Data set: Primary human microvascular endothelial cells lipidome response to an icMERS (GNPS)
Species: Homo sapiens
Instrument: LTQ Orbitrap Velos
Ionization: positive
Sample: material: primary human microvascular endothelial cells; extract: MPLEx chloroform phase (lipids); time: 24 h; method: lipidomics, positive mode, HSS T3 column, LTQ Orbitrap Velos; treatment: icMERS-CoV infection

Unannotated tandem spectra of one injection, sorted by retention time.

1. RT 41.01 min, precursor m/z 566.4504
Ion m/z | 548.625 | 549.594 | 511.371 | 508.592 | 507.620 | 531.585 | 510.369 | 530.498 | 521.675 | 436.314 | 184.105 | 534.493 | 450.390 | 505.315
I | 100 | 49 | 26 | 21 | 18 | 16 | 13 | 13 | 12 | 10 | 9 | 8 | 8 | 8

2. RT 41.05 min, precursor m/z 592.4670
Ion m/z | 104.107 | 592.469 | 184.073 | 124.999
I | 100 | 66 | 23 | 4

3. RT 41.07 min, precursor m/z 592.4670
Ion m/z | 574.670 | 536.390 | 533.485 | 531.357 | 515.574 | 184.069 | 575.544 | 546.917 | 534.412 | 532.618 | 480.381 | 547.685 | 240.206 | 573.630
I | 100 | 27 | 23 | 22 | 21 | 19 | 17 | 16 | 11 | 10 | 10 | 10 | 9 | 8

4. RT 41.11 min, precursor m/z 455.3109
Ion m/z | 455.317 | 437.368 | 438.376 | 399.221 | 315.158 | 413.272 | 287.260 | 329.268 | 436.471 | 216.189 | 385.359 | 245.055 | 357.344 | 395.356
I | 100 | 8 | 3 | 2 | 2 | 2 | 1 | 1 | 1 | 1 | 1 | 1 | 1 | 1

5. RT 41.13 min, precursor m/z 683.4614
Ion m/z | 624.462 | 666.309 | 665.481 | 370.437 | 429.068 | 625.528 | 638.502 | 477.314
I | 100 | 66 | 30 | 27 | 11 | 10 | 7 | 5

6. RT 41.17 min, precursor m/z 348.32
Ion m/z | 331.318 | 330.366 | 303.209
I | 100 | 74 | 26

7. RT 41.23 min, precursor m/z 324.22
Ion m/z | 279.090 | 306.180 | 307.177 | 279.873
I | 100 | 13 | 9 | 5

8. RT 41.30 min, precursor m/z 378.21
Ion m/z | 348.330 | 320.332 | 350.378 | 101.059 | 141.091 | 109.100 | 123.117 | 142.096 | 308.902 | 309.843 | 367.012 | 301.975 | 289.982 | 329.655
I | 100 | 92 | 82 | 61 | 59 | 53 | 51 | 49 | 49 | 49 | 48 | 47 | 46 | 45

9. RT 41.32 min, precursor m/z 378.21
Ion m/z | 360.237 | 361.193 | 115.151 | 111.142 | 248.232 | 315.201 | 265.187 | 141.016 | 322.347 | 157.108 | 333.266 | 95.096 | 350.408 | 113.137
I | 100 | 26 | 20 | 17 | 15 | 14 | 14 | 12 | 10 | 10 | 10 | 10 | 8 | 8

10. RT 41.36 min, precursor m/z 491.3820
Ion m/z | 473.436 | 433.533 | 431.433 | 474.473 | 455.559 | 435.381 | 434.507 | 151.181 | 123.160 | 446.403 | 403.347 | 482.920
I | 100 | 14 | 14 | 10 | 10 | 9 | 7 | 7 | 5 | 5 | 5 | 4

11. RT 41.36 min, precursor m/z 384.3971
Ion m/z | 366.372 | 323.330 | 310.309 | 324.361 | 342.371 | 328.356 | 299.166
I | 100 | 40 | 30 | 11 | 7 | 6 | 5

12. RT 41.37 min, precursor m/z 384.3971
Ion m/z | 366.390 | 384.402 | 323.361
I | 100 | 15 | 14

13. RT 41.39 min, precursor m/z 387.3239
Ion m/z | 201.084 | 243.188 | 369.294 | 219.055 | 173.165 | 331.211 | 217.205 | 370.232 | 149.108 | 202.193 | 187.208
I | 100 | 20 | 17 | 14 | 12 | 11 | 10 | 7 | 7 | 5 | 4

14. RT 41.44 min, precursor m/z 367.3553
Ion m/z | 349.380 | 311.320 | 283.317 | 255.238 | 241.290 | 297.313 | 309.252 | 227.242 | 213.245 | 350.347 | 185.192 | 123.164 | 111.143 | 181.195
I | 100 | 24 | 16 | 11 | 11 | 10 | 8 | 7 | 7 | 6 | 5 | 5 | 5 | 4

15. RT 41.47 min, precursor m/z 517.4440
Ion m/z | 405.369 | 363.394 | 502.492 | 445.461 | 406.145
I | 100 | 15 | 13 | 5 | 4

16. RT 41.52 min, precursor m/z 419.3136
Ion m/z | 275.141 | 127.087 | 148.973 | 401.360 | 85.071 | 293.224 | 261.127 | 289.104 | 71.084 | 141.092 | 279.157 | 307.220 | 265.237
I | 100 | 58 | 42 | 38 | 23 | 19 | 16 | 14 | 10 | 9 | 5 | 5 | 4

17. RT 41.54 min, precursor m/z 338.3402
Ion m/z | 321.329 | 303.314 | 320.323 | 268.319 | 254.280 | 198.158 | 240.227 | 226.214 | 97.116
I | 100 | 40 | 8 | 7 | 7 | 7 | 6 | 6 | 4

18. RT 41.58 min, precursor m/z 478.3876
Ion m/z | 433.324 | 460.458 | 461.390
I | 100 | 7 | 5

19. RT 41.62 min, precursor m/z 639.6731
Ion m/z | 583.402 | 581.304 | 314.373 | 621.587 | 622.534 | 584.304 | 576.628 | 353.288 | 579.552 | 604.502 | 623.441 | 594.445 | 582.357 | 255.212
I | 100 | 73 | 57 | 57 | 46 | 28 | 22 | 16 | 13 | 10 | 10 | 10 | 10 | 10

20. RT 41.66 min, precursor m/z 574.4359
Ion m/z | 556.371 | 557.349 | 487.369 | 518.424 | 420.492 | 516.408 | 515.443 | 511.265 | 476.428 | 475.451 | 517.424 | 529.411 | 462.215 | 538.508
I | 100 | 42 | 40 | 34 | 14 | 12 | 12 | 11 | 11 | 9 | 9 | 9 | 9 | 8

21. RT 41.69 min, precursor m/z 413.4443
Ion m/z | 395.375 | 301.303 | 396.360 | 283.233 | 287.275 | 357.302 | 366.430 | 353.402 | 312.919 | 255.228 | 302.142 | 269.244 | 245.224 | 273.315
I | 100 | 57 | 51 | 22 | 22 | 20 | 20 | 19 | 18 | 17 | 14 | 13 | 12 | 12

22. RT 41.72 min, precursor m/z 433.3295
Ion m/z | 275.074 | 289.083 | 141.114 | 127.095 | 85.106 | 307.149 | 293.155 | 99.098 | 149.019 | 415.467 | 377.364
I | 100 | 94 | 69 | 61 | 38 | 24 | 20 | 17 | 16 | 7 | 7

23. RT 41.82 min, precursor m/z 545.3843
Ion m/z | 527.652 | 489.458 | 307.292 | 526.949 | 500.486 | 509.516 | 528.549 | 487.472 | 306.226 | 510.468 | 403.322 | 459.446 | 433.367 | 499.585
I | 100 | 52 | 21 | 15 | 13 | 13 | 13 | 12 | 11 | 10 | 10 | 10 | 9 | 8

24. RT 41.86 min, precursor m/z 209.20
Ion m/z | 191.089 | 149.036 | 167.005 | 139.129 | 163.200
I | 100 | 96 | 52 | 8 | 4

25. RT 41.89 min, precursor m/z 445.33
Ion m/z | 132.138 | 314.341 | 149.023 | 333.275 | 193.085 | 149.059 | 377.317
I | 100 | 43 | 25 | 12 | 9 | 5 | 5

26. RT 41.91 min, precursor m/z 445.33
Ion m/z | 314.365 | 307.208 | 132.150 | 139.123 | 427.416 | 289.088 | 141.100 | 287.152 | 429.013 | 305.149 | 85.118 | 333.387 | 149.048 | 389.244
I | 100 | 96 | 86 | 83 | 58 | 43 | 37 | 28 | 27 | 24 | 14 | 13 | 12 | 12

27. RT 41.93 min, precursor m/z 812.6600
Ion m/z | 627.625 | 487.356 | 207.972 | 725.608 | 605.604 | 326.352 | 714.674 | 606.651
I | 100 | 23 | 14 | 13 | 11 | 9 | 6 | 5

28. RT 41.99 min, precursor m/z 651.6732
Ion m/z | 326.307 | 605.395 | 633.507 | 606.363
I | 100 | 16 | 7 | 4

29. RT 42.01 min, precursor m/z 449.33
Ion m/z | 431.404 | 391.483 | 432.374 | 393.357 | 309.277 | 413.397 | 165.181 | 308.297 | 291.307 | 151.173 | 290.316 | 109.143 | 335.416 | 389.430
I | 100 | 12 | 11 | 11 | 10 | 8 | 7 | 6 | 5 | 5 | 5 | 4 | 4 | 4

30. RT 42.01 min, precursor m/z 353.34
Ion m/z | 335.330 | 109.101 | 123.116 | 97.100 | 95.085 | 111.116 | 285.278 | 149.132 | 317.319 | 137.132 | 151.148 | 135.117 | 191.180 | 163.146
I | 100 | 47 | 41 | 40 | 37 | 35 | 28 | 21 | 19 | 18 | 18 | 16 | 14 | 12

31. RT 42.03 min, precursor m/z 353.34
Ion m/z | 335.335 | 285.330 | 336.369 | 318.395 | 283.349 | 177.188 | 109.103 | 149.168 | 125.156 | 227.271 | 297.312 | 293.332 | 163.106 | 167.140
I | 100 | 47 | 19 | 9 | 9 | 8 | 8 | 8 | 7 | 7 | 6 | 5 | 5 | 5

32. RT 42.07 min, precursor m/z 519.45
Ion m/z | 519.445 | 407.324 | 406.329 | 501.470 | 504.423 | 365.316 | 405.256 | 364.339 | 502.490 | 447.447 | 483.474
I | 100 | 51 | 36 | 19 | 10 | 5 | 5 | 4 | 4 | 3 | 3

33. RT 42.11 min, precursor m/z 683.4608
Ion m/z | 666.109 | 370.349 | 503.483 | 314.388 | 502.527 | 638.523 | 265.293 | 521.596 | 625.551 | 559.594 | 505.724 | 429.243 | 498.475 | 609.597
I | 100 | 53 | 27 | 22 | 13 | 11 | 11 | 8 | 8 | 8 | 7 | 6 | 6 | 6

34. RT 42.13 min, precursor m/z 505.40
Ion m/z | 487.437 | 449.272 | 488.487 | 469.416 | 496.921 | 447.429 | 445.536 | 448.341 | 123.068 | 351.357
I | 100 | 33 | 14 | 11 | 10 | 6 | 6 | 6 | 5 | 5

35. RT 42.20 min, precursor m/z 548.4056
Ion m/z | 530.462 | 394.445 | 531.486 | 210.198 | 211.163 | 503.350
I | 100 | 30 | 14 | 12 | 5 | 4

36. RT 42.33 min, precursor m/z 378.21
Ion m/z | 294.314 | 97.064 | 350.373 | 109.101 | 320.330 | 107.086 | 268.297 | 95.085 | 163.160 | 111.080 | 114.020 | 204.192 | 99.044 | 158.916
I | 100 | 80 | 78 | 78 | 68 | 67 | 66 | 64 | 57 | 54 | 53 | 53 | 48 | 45

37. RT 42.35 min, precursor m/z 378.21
Ion m/z | 360.365 | 361.215 | 97.114 | 109.103 | 333.311 | 113.109 | 168.148 | 248.165 | 342.935 | 315.273 | 215.249 | 271.185 | 101.137 | 205.261
I | 100 | 24 | 22 | 14 | 12 | 11 | 10 | 9 | 8 | 6 | 6 | 6 | 5 | 5

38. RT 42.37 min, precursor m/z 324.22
Ion m/z | 279.155 | 306.301
I | 100 | 11

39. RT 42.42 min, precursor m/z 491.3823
Ion m/z | 473.507 | 474.515 | 431.458 | 455.559 | 446.500 | 435.426 | 109.135 | 445.367 | 434.532
I | 100 | 11 | 10 | 10 | 10 | 6 | 4 | 4 | 4

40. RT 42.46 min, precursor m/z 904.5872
Ion m/z | 645.704 | 817.804 | 846.405 | 886.887 | 869.922 | 283.087 | 789.790 | 886.128 | 287.028 | 314.392 | 605.522 | 470.745 | 603.553 | 897.128
I | 100 | 73 | 43 | 32 | 22 | 22 | 21 | 21 | 19 | 19 | 18 | 17 | 17 | 15

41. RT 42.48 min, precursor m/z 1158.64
Ion m/z | 1141.292 | 1098.786 | 734.532 | 254.989 | 809.310 | 991.744 | 932.447 | 1105.595 | 1058.681 | 1113.936 | 1060.732 | 874.323 | 971.048 | 501.278
I | 100 | 49 | 47 | 40 | 33 | 32 | 31 | 27 | 24 | 22 | 20 | 19 | 19 | 18

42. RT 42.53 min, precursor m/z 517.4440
Ion m/z | 405.360 | 363.334 | 502.436 | 445.425
I | 100 | 15 | 13 | 4

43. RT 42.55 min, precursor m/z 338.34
Ion m/z | 321.335 | 303.344 | 268.328 | 320.298 | 282.347 | 240.276 | 254.285 | 212.254 | 198.214
I | 100 | 48 | 11 | 10 | 9 | 9 | 7 | 7 | 4

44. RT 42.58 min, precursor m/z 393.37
Ion m/z | 137.132 | 109.101 | 123.116 | 393.366 | 183.138 | 95.085 | 113.059 | 151.148 | 97.101 | 111.116 | 375.361 | 165.163 | 155.106 | 141.090
I | 100 | 99 | 95 | 79 | 77 | 66 | 58 | 49 | 49 | 45 | 36 | 31 | 30 | 28

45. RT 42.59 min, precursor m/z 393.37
Ion m/z | 375.384 | 376.327 | 309.343 | 357.390 | 281.217 | 267.226 | 295.305 | 249.233 | 347.404 | 323.339 | 239.284 | 225.195 | 253.245 | 165.125
I | 100 | 21 | 14 | 14 | 11 | 11 | 11 | 10 | 10 | 8 | 8 | 8 | 8 | 7

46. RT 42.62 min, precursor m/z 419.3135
Ion m/z | 275.072 | 149.013 | 401.370 | 127.078 | 293.213 | 261.199 | 289.186 | 363.269 | 303.244 | 265.257 | 247.157 | 402.251 | 307.249 | 191.185
I | 100 | 61 | 59 | 57 | 26 | 18 | 17 | 13 | 8 | 7 | 7 | 6 | 5 | 5

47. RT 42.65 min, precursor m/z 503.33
Ion m/z | 391.202 | 447.264 | 363.171 | 503.326 | 335.140 | 307.108 | 419.233
I | 100 | 61 | 31 | 11 | 8 | 8 | 6

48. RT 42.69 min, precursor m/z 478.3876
Ion m/z | 433.301 | 460.440 | 461.425
I | 100 | 12 | 5

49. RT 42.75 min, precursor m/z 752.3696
Ion m/z | 184.052 | 734.663 | 392.300 | 735.592 | 665.594 | 611.511 | 364.312 | 717.596 | 605.656 | 497.559 | 694.508 | 660.994 | 626.720 | 517.533
I | 100 | 38 | 37 | 33 | 16 | 14 | 13 | 9 | 8 | 8 | 7 | 7 | 6 | 6

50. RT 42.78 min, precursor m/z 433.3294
Ion m/z | 275.086 | 289.106 | 141.134 | 127.134 | 149.033 | 293.270 | 307.171 | 99.119 | 415.372
I | 100 | 87 | 64 | 54 | 44 | 22 | 19 | 14 | 8

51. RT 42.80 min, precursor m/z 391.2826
Ion m/z | 149.017 | 279.152 | 113.128 | 167.018 | 261.043 | 71.100 | 373.350 | 363.194
I | 100 | 97 | 30 | 23 | 19 | 15 | 14 | 5

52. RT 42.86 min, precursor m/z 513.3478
Ion m/z | 457.285 | 513.347 | 401.223
I | 100 | 21 | 15

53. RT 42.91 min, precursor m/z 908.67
Ion m/z | 255.210 | 227.162 | 891.669 | 649.560 | 283.146 | 890.959 | 648.536 | 515.382
I | 100 | 83 | 24 | 13 | 7 | 5 | 4 | 4

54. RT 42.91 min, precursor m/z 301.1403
Ion m/z | 301.140 | 240.232 | 282.314 | 245.076 | 263.976 | 124.950 | 251.065 | 177.178 | 95.870 | 154.115
I | 100 | 4 | 3 | 2 | 1 | 1 | 1 | 1 | 1 | 1

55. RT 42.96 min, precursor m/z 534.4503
Ion m/z | 109.101 | 431.061 | 232.937 | 425.162 | 372.798 | 220.118 | 286.697 | 196.765 | 369.174 | 349.664 | 371.354 | 347.756 | 287.785 | 346.748
I | 100 | 46 | 46 | 46 | 44 | 43 | 43 | 43 | 42 | 42 | 39 | 38 | 38 | 37

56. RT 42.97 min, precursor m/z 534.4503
Ion m/z | 516.532 | 517.553 | 479.353 | 474.568 | 476.703 | 488.963 | 478.386 | 499.467 | 498.766 | 422.443 | 252.843 | 504.562 | 404.303 | 447.442
I | 100 | 61 | 20 | 18 | 15 | 12 | 11 | 11 | 11 | 10 | 9 | 9 | 7 | 7

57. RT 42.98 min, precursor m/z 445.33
Ion m/z | 132.138 | 314.341 | 149.023 | 389.219 | 333.275 | 97.101 | 193.085 | 149.059
I | 100 | 43 | 21 | 10 | 7 | 5 | 4 | 4

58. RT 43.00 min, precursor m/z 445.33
Ion m/z | 139.131 | 314.363 | 289.123 | 307.210 | 132.109 | 427.399 | 141.091 | 287.082 | 429.085 | 389.304 | 305.168 | 333.346 | 149.051 | 189.077
I | 100 | 82 | 81 | 78 | 71 | 65 | 61 | 56 | 30 | 22 | 15 | 12 | 11 | 7

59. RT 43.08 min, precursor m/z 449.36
Ion m/z | 431.423 | 309.171 | 141.128 | 308.184 | 142.135 | 291.146 | 290.131 | 85.090 | 307.167 | 391.384 | 289.146 | 99.096 | 123.073 | 413.359
I | 100 | 62 | 44 | 43 | 34 | 32 | 28 | 22 | 18 | 17 | 16 | 14 | 13 | 11

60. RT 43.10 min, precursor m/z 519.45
Ion m/z | 407.369 | 501.504 | 406.387 | 504.484 | 405.418 | 365.372 | 502.595 | 364.331 | 447.532 | 483.590 | 463.404 | 408.330 | 123.142 | 251.221
I | 100 | 96 | 66 | 14 | 12 | 11 | 11 | 8 | 7 | 7 | 7 | 5 | 5 | 5

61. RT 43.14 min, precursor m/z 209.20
Ion m/z | 191.064 | 149.061 | 167.003 | 139.176
I | 100 | 73 | 48 | 5

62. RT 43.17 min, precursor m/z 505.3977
Ion m/z | 487.449 | 449.351 | 431.392 | 445.493 | 469.488 | 496.929 | 379.304 | 377.391 | 447.531 | 459.529 | 488.429
I | 100 | 28 | 14 | 13 | 13 | 7 | 6 | 6 | 6 | 5 | 4

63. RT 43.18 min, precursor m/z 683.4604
Ion m/z | 666.358 | 665.370 | 429.064 | 625.633 | 623.659
I | 100 | 30 | 13 | 7 | 5

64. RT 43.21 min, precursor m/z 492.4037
Ion m/z | 448.338 | 475.457 | 447.527 | 437.271
I | 100 | 30 | 12 | 6

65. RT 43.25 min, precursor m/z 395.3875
Ion m/z | 109.101 | 149.132 | 123.116 | 97.101 | 395.387 | 111.116 | 95.085 | 151.148 | 125.096 | 137.132 | 121.101 | 107.085 | 191.179 | 125.132
I | 100 | 57 | 47 | 42 | 38 | 34 | 32 | 31 | 28 | 28 | 20 | 19 | 18 | 15

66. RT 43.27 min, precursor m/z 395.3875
Ion m/z | 377.329 | 359.342 | 191.177 | 378.377 | 149.070 | 339.241 | 97.087 | 109.129 | 125.117 | 111.102 | 337.263 | 153.144 | 177.178 | 233.238
I | 100 | 50 | 22 | 18 | 18 | 12 | 11 | 11 | 11 | 9 | 8 | 7 | 7 | 7

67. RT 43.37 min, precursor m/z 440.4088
Ion m/z | 340.342 | 300.310 | 283.275 | 423.362 | 384.363 | 341.399 | 422.390
I | 100 | 20 | 13 | 9 | 7 | 5 | 4

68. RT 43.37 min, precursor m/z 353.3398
Ion m/z | 335.329 | 95.085 | 109.101 | 97.101 | 111.116 | 123.117 | 149.132 | 121.101 | 135.116 | 97.064 | 137.132 | 111.080 | 125.095 | 125.132
I | 100 | 68 | 68 | 57 | 43 | 37 | 29 | 22 | 19 | 17 | 16 | 16 | 14 | 14

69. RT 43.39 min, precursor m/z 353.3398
Ion m/z | 335.306 | 317.385 | 336.382 | 311.367 | 267.260 | 321.370 | 151.152 | 123.164 | 295.334 | 125.168 | 165.129 | 269.268 | 83.102 | 307.326
I | 100 | 28 | 27 | 12 | 12 | 12 | 8 | 7 | 6 | 6 | 6 | 6 | 5 | 5

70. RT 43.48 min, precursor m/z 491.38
Ion m/z | 473.424 | 455.454 | 446.401 | 474.409 | 445.462 | 123.110 | 434.424 | 431.377
I | 100 | 7 | 6 | 6 | 6 | 5 | 5 | 4

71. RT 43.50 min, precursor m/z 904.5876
Ion m/z | 817.732 | 887.704 | 886.763 | 607.488 | 645.505 | 719.851 | 818.559 | 283.060 | 287.154 | 611.609 | 547.642 | 722.395 | 592.527 | 846.861
I | 100 | 73 | 69 | 61 | 50 | 37 | 31 | 26 | 21 | 18 | 17 | 16 | 15 | 15

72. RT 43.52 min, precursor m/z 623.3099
Ion m/z | 567.345 | 606.317 | 267.249 | 322.007 | 605.634 | 511.294 | 604.552
I | 100 | 56 | 30 | 19 | 17 | 9 | 4

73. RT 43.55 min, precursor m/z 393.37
Ion m/z | 393.370 | 137.132 | 183.137 | 375.361 | 123.116 | 109.101 | 151.148 | 95.085 | 111.116 | 165.163 | 97.101 | 179.179 | 165.127 | 141.091
I | 100 | 59 | 59 | 53 | 47 | 47 | 32 | 30 | 26 | 24 | 23 | 20 | 19 | 16

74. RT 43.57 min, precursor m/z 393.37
Ion m/z | 375.342 | 309.223 | 376.224 | 323.286 | 281.262 | 357.367 | 253.160 | 295.224 | 267.185 | 239.174 | 347.391 | 249.197 | 337.393 | 225.243
I | 100 | 17 | 14 | 14 | 13 | 12 | 12 | 11 | 11 | 11 | 10 | 8 | 8 | 7

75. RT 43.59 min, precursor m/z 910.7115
Ion m/z | 650.523 | 651.528 | 282.986 | 649.570 | 629.527 | 628.569 | 284.187 | 668.640
I | 100 | 59 | 35 | 17 | 8 | 6 | 6 | 4

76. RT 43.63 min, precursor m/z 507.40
Ion m/z | 489.468 | 471.488 | 490.388 | 461.500
I | 100 | 13 | 5 | 4

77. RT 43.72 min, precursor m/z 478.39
Ion m/z | 433.334 | 460.487 | 308.350 | 462.467 | 461.419 | 432.235
I | 100 | 19 | 12 | 9 | 8 | 5

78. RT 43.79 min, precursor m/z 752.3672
Ion m/z | 184.020 | 734.699 | 392.295 | 611.615 | 735.590 | 654.693 | 497.750 | 480.535 | 605.872 | 389.299 | 717.683 | 707.403 | 390.295 | 567.600
I | 100 | 39 | 19 | 15 | 10 | 10 | 9 | 8 | 8 | 8 | 7 | 7 | 7 | 7

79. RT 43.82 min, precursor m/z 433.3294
Ion m/z | 289.083 | 275.126 | 141.089 | 127.133 | 149.002 | 85.109 | 293.159 | 307.177 | 99.091 | 415.399
I | 100 | 98 | 78 | 58 | 43 | 41 | 20 | 17 | 15 | 10

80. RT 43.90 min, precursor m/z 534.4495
Ion m/z | 516.509 | 517.513 | 447.446 | 453.386 | 157.148 | 479.363 | 518.488 | 489.416 | 307.381 | 446.686 | 464.445 | 502.475 | 477.521 | 205.264
I | 100 | 35 | 21 | 12 | 9 | 7 | 7 | 7 | 7 | 6 | 6 | 5 | 5 | 5

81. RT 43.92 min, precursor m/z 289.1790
Ion m/z | 271.293 | 106.122 | 273.108 | 272.167 | 229.180 | 205.209 | 107.108 | 261.277 | 233.284 | 187.100 | 215.180 | 231.127 | 191.200 | 161.047
I | 100 | 67 | 54 | 50 | 37 | 36 | 32 | 22 | 21 | 15 | 15 | 14 | 14 | 13

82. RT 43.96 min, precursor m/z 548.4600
Ion m/z | 493.320 | 530.445 | 531.489 | 513.499 | 211.202 | 348.341 | 488.462 | 437.330 | 394.482 | 503.413 | 485.381 | 395.478 | 505.546 | 265.185
I | 100 | 88 | 47 | 17 | 8 | 8 | 7 | 6 | 6 | 6 | 5 | 5 | 5 | 5

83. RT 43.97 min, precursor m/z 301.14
Ion m/z | 301.140 | 240.231 | 245.079 | 260.943 | 107.035 | 168.073 | 126.873 | 201.031 | 133.021
I | 100 | 7 | 2 | 2 | 2 | 1 | 1 | 1 | 1

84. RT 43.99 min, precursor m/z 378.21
Ion m/z | 367.349 | 95.085 | 109.100 | 206.926 | 186.164 | 90.868 | 153.862 | 333.398
I | 100 | 96 | 91 | 83 | 71 | 71 | 68 | 65

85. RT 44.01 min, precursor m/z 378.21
Ion m/z | 360.337 | 361.332 | 115.153 | 113.085 | 168.194 | 248.114 | 292.294 | 97.126 | 109.089 | 343.306 | 142.144 | 333.408 | 234.177 | 233.152
I | 100 | 48 | 18 | 15 | 15 | 13 | 13 | 12 | 12 | 11 | 11 | 10 | 8 | 7

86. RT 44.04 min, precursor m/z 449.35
Ion m/z | 141.121 | 142.117 | 291.148 | 290.188 | 308.211 | 309.199 | 431.420 | 85.116 | 289.184 | 99.121 | 307.190 | 100.139 | 143.116 | 123.166
I | 100 | 82 | 69 | 67 | 66 | 65 | 58 | 48 | 34 | 31 | 19 | 18 | 17 | 10

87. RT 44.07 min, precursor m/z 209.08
Ion m/z | 191.025 | 148.998 | 167.062 | 139.082
I | 100 | 92 | 46 | 4

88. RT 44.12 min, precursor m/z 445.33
Ion m/z | 132.138 | 314.341 | 427.355 | 149.023 | 389.223
I | 100 | 42 | 20 | 17 | 10

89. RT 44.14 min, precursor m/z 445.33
Ion m/z | 427.389 | 314.386 | 132.118 | 139.083 | 307.271 | 389.211 | 289.143 | 287.059 | 429.133 | 428.500 | 305.233 | 99.073 | 333.290 | 149.048
I | 100 | 97 | 75 | 66 | 60 | 55 | 53 | 49 | 37 | 21 | 15 | 15 | 10 | 8

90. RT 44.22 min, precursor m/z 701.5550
Ion m/z | 184.007 | 683.633 | 642.492
I | 100 | 14 | 14

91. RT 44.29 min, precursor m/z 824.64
Ion m/z | 255.203 | 227.205 | 806.661 | 639.646 | 184.133 | 807.788 | 765.541 | 790.708
I | 100 | 81 | 22 | 14 | 7 | 6 | 6 | 4
